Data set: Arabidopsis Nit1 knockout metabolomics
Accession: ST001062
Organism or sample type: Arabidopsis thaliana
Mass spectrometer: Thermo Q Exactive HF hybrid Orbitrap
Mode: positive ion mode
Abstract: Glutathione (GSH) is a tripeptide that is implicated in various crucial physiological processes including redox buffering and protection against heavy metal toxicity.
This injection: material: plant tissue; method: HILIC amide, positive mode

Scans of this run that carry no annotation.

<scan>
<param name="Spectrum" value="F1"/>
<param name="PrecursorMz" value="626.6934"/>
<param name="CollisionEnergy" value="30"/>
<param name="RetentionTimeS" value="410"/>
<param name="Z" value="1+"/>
<mzs>122.925 206.886 290.847</mzs>
<intensities>1.00 0.95 0.64</intensities>
</scan>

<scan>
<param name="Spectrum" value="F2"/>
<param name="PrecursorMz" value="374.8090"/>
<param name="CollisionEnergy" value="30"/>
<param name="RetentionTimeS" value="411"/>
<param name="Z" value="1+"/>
<mzs>122.925 206.886</mzs>
<intensities>1.00 0.40</intensities>
</scan>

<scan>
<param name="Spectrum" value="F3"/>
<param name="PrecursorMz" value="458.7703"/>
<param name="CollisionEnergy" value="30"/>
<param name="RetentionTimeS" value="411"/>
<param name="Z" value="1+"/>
<mzs>122.925 206.886 290.847</mzs>
<intensities>1.00 0.54 0.06</intensities>
</scan>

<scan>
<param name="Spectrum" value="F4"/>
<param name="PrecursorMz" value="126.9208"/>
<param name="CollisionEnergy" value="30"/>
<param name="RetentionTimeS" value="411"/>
<mzs>51.551</mzs>
<intensities>1.00</intensities>
</scan>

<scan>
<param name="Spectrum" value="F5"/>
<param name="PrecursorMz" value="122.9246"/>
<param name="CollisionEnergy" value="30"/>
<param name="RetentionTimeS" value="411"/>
<mzs>51.190 67.409 110.035</mzs>
<intensities>0.90 1.00 0.94</intensities>
</scan>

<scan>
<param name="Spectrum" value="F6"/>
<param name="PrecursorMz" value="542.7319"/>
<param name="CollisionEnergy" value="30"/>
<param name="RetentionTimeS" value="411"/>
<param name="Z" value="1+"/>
<mzs>122.925 206.886 290.848</mzs>
<intensities>1.00 0.69 0.23</intensities>
</scan>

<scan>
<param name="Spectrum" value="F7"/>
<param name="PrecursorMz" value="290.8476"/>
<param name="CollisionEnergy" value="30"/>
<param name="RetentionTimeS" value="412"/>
<mzs>122.925 206.886</mzs>
<intensities>1.00 0.09</intensities>
</scan>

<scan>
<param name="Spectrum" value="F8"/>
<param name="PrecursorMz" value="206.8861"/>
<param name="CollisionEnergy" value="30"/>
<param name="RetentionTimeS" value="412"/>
<mzs>122.925</mzs>
<intensities>1.00</intensities>
</scan>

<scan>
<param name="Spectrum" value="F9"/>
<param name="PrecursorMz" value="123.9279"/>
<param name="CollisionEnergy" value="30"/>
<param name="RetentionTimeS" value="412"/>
<mzs>62.025 80.095</mzs>
<intensities>1.00 0.95</intensities>
</scan>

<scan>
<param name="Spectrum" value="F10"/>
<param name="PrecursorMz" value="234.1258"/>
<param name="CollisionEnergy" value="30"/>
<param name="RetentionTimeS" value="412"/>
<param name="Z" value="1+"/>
<mzs>69.070 170.100 234.126</mzs>
<intensities>0.32 0.21 1.00</intensities>
</scan>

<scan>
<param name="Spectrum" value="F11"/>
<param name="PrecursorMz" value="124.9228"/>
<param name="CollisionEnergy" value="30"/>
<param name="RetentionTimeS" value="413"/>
<mzs>56.871 68.616 72.728</mzs>
<intensities>1.00 0.95 0.90</intensities>
</scan>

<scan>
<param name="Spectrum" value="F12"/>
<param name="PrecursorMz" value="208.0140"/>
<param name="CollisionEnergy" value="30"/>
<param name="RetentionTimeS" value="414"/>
<mzs>122.925 123.928 133.030 208.014</mzs>
<intensities>0.71 0.69 0.08 1.00</intensities>
</scan>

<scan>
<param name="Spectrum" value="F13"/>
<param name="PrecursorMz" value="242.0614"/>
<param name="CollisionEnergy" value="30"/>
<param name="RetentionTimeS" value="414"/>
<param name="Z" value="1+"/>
<mzs>72.940 78.911 80.677 126.791 167.665 242.061</mzs>
<intensities>0.11 0.14 0.10 0.09 0.08 1.00</intensities>
</scan>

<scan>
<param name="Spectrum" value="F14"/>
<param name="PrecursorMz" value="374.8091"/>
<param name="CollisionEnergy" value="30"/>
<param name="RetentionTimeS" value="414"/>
<mzs>122.925 206.886</mzs>
<intensities>1.00 0.37</intensities>
</scan>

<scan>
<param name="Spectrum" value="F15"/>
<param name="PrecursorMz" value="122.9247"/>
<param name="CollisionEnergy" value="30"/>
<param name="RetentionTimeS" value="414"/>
<mzs>51.134 57.954 60.055 75.266 78.607 78.613 87.413</mzs>
<intensities>0.86 0.82 0.75 1.00 0.93 0.96 0.98</intensities>
</scan>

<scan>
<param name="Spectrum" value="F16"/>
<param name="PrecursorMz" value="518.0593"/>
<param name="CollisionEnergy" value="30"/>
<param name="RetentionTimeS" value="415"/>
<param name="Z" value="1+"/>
<mzs>213.324 242.061 276.050 438.102</mzs>
<intensities>0.14 0.06 0.23 1.00</intensities>
</scan>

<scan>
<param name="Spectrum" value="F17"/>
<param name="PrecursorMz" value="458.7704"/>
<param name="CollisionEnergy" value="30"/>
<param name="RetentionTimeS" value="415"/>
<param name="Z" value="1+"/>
<mzs>122.925 206.886 290.848</mzs>
<intensities>1.00 0.65 0.07</intensities>
</scan>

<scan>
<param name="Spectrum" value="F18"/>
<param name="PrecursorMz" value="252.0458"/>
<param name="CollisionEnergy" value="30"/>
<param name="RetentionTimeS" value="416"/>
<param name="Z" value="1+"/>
<mzs>86.882 161.007 177.155 179.680 218.448</mzs>
<intensities>0.51 0.47 0.53 0.47 1.00</intensities>
</scan>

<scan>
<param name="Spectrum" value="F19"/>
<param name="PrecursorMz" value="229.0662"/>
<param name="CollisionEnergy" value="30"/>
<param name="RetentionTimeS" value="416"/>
<mzs>86.097 105.050 116.070 229.066</mzs>
<intensities>0.07 0.04 0.07 1.00</intensities>
</scan>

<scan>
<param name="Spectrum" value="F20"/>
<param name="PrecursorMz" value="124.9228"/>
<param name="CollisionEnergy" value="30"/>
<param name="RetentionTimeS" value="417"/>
<mzs>82.065 84.044</mzs>
<intensities>1.00 0.17</intensities>
</scan>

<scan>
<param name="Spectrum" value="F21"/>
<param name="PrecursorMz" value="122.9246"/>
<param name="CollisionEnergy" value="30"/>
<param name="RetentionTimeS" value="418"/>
<mzs>55.379 59.207 60.571 62.743 65.278 80.050 116.533</mzs>
<intensities>0.28 0.26 0.25 0.25 0.29 1.00 0.27</intensities>
</scan>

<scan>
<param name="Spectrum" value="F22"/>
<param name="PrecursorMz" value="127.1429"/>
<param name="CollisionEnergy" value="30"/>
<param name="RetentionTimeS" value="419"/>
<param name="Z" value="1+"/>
<mzs>66.116 68.130 127.143</mzs>
<intensities>0.07 0.18 1.00</intensities>
</scan>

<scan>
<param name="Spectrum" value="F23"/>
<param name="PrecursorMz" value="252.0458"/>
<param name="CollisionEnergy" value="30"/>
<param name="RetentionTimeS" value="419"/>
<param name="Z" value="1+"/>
<mzs>63.748 113.794 219.676 231.670</mzs>
<intensities>0.58 0.53 1.00 0.52</intensities>
</scan>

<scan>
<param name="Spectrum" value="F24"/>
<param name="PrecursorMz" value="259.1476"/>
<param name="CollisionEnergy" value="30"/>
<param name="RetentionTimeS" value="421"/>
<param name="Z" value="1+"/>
<mzs>69.478 78.697 96.944 122.925 137.648 218.669 218.690</mzs>
<intensities>0.59 0.56 0.64 0.70 0.61 0.83 1.00</intensities>
</scan>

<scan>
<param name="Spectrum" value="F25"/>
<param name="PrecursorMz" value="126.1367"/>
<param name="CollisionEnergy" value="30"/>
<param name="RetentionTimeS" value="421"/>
<mzs>65.109 66.116 67.123 68.130 126.137</mzs>
<intensities>0.05 0.03 0.18 0.02 1.00</intensities>
</scan>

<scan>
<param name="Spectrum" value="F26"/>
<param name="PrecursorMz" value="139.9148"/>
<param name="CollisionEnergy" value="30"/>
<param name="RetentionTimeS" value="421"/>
<mzs>52.724 64.719 74.097 116.186</mzs>
<intensities>0.72 0.64 1.00 0.75</intensities>
</scan>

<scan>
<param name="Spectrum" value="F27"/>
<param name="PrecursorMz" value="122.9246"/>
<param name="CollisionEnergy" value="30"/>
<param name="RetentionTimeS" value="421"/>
<mzs>80.050 107.794</mzs>
<intensities>1.00 0.46</intensities>
</scan>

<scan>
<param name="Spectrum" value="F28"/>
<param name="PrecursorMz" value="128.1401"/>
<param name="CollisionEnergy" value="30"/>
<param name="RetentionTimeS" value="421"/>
<mzs>66.116 67.119 68.130 69.133</mzs>
<intensities>0.30 0.41 0.80 1.00</intensities>
</scan>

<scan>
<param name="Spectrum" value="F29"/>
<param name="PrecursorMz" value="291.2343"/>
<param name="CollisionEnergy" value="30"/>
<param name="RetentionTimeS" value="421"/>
<mzs>122.925 165.099</mzs>
<intensities>0.28 1.00</intensities>
</scan>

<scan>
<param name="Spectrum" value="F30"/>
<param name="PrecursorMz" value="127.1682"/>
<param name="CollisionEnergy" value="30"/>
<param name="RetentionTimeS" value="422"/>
<mzs>66.116 68.130</mzs>
<intensities>0.43 1.00</intensities>
</scan>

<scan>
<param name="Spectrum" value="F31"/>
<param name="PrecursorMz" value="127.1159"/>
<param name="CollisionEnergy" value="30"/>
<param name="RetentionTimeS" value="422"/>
<mzs>66.116 68.130</mzs>
<intensities>0.35 1.00</intensities>
</scan>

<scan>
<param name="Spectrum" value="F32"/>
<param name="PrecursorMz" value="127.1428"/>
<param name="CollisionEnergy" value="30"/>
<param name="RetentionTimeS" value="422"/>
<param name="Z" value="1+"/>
<mzs>66.116 68.130 127.143</mzs>
<intensities>0.07 0.19 1.00</intensities>
</scan>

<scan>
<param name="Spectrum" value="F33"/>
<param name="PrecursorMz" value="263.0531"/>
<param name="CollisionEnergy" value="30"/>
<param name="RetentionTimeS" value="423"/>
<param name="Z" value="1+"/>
<mzs>94.930 222.153 263.053</mzs>
<intensities>0.06 0.05 1.00</intensities>
</scan>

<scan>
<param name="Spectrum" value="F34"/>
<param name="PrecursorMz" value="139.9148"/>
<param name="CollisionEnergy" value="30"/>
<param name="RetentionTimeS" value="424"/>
<mzs>61.558 61.627 63.134 70.520 108.314 114.605</mzs>
<intensities>1.00 0.86 0.86 0.87 1.00 0.97</intensities>
</scan>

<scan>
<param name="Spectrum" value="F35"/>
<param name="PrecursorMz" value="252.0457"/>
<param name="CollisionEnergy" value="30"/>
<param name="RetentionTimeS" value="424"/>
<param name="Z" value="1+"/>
<mzs>116.924 153.016 195.216 198.250</mzs>
<intensities>1.00 0.95 1.00 1.00</intensities>
</scan>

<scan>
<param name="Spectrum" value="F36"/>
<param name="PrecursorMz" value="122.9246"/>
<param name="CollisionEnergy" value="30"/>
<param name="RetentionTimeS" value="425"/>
<mzs>59.948 80.050 94.118</mzs>
<intensities>0.41 1.00 0.44</intensities>
</scan>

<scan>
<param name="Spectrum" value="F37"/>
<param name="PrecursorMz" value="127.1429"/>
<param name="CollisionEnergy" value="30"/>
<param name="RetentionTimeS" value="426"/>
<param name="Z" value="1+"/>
<mzs>66.116 68.130 127.143</mzs>
<intensities>0.08 0.18 1.00</intensities>
</scan>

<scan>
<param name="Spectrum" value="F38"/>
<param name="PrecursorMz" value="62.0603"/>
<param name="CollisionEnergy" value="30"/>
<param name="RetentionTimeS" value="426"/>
<mzs>50.211 62.060</mzs>
<intensities>0.01 1.00</intensities>
</scan>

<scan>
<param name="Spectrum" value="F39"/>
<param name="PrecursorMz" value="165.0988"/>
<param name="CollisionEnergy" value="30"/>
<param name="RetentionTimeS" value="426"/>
<mzs>137.107 138.113 147.047 148.087 160.050 165.099</mzs>
<intensities>0.02 0.03 0.01 0.02 0.01 1.00</intensities>
</scan>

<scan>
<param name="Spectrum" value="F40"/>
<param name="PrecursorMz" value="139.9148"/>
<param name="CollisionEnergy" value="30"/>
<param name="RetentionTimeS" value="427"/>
<mzs>50.139 54.926 72.831 73.717 84.530 95.765 129.116</mzs>
<intensities>0.83 1.00 0.84 0.86 0.96 0.89 0.94</intensities>
</scan>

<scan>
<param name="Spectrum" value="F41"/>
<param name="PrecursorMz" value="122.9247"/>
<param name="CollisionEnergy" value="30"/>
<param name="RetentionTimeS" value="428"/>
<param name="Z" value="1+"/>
<mzs>68.423 71.415 80.050</mzs>
<intensities>0.19 0.18 1.00</intensities>
</scan>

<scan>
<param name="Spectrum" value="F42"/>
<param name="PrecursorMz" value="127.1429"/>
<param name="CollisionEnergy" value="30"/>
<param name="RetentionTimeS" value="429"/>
<mzs>66.116 68.130 127.143</mzs>
<intensities>0.07 0.19 1.00</intensities>
</scan>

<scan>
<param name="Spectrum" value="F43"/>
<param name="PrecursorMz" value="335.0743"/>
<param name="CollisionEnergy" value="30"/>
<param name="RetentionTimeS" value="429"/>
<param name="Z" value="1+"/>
<mzs>89.897 109.028 127.039 129.128 141.941 147.117 216.090 220.989 243.151 335.074</mzs>
<intensities>0.07 0.08 0.12 0.09 0.08 0.09 0.07 0.07 0.09 1.00</intensities>
</scan>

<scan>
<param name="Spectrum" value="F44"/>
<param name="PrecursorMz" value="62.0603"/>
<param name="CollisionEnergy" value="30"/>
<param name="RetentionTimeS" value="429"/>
<mzs>62.060</mzs>
<intensities>1.00</intensities>
</scan>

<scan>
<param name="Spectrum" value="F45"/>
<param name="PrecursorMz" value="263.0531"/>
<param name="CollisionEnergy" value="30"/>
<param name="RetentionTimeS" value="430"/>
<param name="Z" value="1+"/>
<mzs>104.949 130.050 143.976 263.053</mzs>
<intensities>0.11 0.20 0.10 1.00</intensities>
</scan>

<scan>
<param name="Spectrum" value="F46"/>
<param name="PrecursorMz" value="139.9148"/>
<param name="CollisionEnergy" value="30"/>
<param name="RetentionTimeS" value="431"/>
<mzs>140.034 140.070 140.107 140.127</mzs>
<intensities>1.00 0.18 0.20 0.18</intensities>
</scan>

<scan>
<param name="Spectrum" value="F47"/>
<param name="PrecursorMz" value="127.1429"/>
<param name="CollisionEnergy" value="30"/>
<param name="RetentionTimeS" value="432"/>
<mzs>74.050 87.108 127.143</mzs>
<intensities>0.01 0.01 1.00</intensities>
</scan>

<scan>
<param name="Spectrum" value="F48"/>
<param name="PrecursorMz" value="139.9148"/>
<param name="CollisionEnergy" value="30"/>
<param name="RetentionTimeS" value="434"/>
<mzs>59.810 60.315 63.394</mzs>
<intensities>0.88 1.00 0.93</intensities>
</scan>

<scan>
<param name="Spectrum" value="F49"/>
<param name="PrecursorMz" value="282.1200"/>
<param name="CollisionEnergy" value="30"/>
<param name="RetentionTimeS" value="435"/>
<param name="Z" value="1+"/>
<mzs>150.078 282.120</mzs>
<intensities>1.00 0.12</intensities>
</scan>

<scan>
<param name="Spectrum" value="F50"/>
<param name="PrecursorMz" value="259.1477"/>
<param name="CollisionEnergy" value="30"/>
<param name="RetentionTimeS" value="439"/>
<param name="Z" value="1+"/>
<mzs>52.354 66.448 67.193 122.924 135.179 174.786 219.567 219.589</mzs>
<intensities>0.24 0.27 0.24 1.00 0.25 0.30 0.79 0.30</intensities>
</scan>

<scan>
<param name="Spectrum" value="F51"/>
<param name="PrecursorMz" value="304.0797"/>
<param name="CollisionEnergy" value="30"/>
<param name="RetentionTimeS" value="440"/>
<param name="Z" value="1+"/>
<mzs>74.037 208.882 226.893 280.867 304.080</mzs>
<intensities>0.03 0.05 0.14 0.04 1.00</intensities>
</scan>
